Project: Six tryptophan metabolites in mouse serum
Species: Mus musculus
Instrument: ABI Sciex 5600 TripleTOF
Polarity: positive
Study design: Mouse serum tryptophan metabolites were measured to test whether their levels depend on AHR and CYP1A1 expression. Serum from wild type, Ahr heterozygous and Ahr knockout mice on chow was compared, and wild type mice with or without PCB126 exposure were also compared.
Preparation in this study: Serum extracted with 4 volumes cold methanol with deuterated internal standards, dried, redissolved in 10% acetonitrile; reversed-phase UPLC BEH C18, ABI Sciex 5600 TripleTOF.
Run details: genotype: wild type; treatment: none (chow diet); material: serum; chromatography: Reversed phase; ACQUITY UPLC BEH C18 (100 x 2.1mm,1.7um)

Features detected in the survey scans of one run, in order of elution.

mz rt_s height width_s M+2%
72.0807 218 6.4e1 10 -
123.0806 218 6.3e1 16 -
243.0835 220 1.2e3 8 -
221.0922 220 1.1e3 8 -
165.0544 220 5.4e2 21 -
139.0750 220 4.7e2 10 -
173.1277 220 3.5e2 16 -
82.9955 220 2.0e2 13 -
298.0359 220 1.9e2 23 -
210.9245 220 9.0e1 28 -
62.8664 220 8.3e1 28 -
59.0487 220 6.7e1 65 -
373.1162 223 5.4e2 18 -
391.2839 223 3.7e2 300 -
462.1929 223 3.0e2 26 -
313.1443 223 2.7e2 26 -
126.9647 223 1.7e2 16 -
157.0822 225 4.3e2 16 -
91.0543 225 2.8e2 18 -
130.0483 225 1.7e2 21 -
279.0945 225 1.2e2 28 -
61.0079 225 8.6e1 16 -
137.0592 228 4.2e2 16 -
194.1166 228 2.3e2 39 -
79.0208 228 2.0e2 49 -
123.0440 228 1.9e2 26 -
55.9340 228 9.9e1 161 -
335.1263 231 4.4e2 16 -
55.0114 233 1.3e2 21 -
249.1843 233 8.4e1 47 -
113.1065 236 2.0e2 104 -
127.0384 236 1.0e2 13 -
177.0544 236 9.0e1 10 -
142.9605 236 7.9e1 36 -
98.9834 236 7.8e1 21 -
235.1690 236 7.2e1 23 -
521.0216 238 1.4e3 8 -
417.2189 238 1.4e3 10 -
213.1122 238 4.8e2 13 -
261.1313 238 3.7e2 16 -
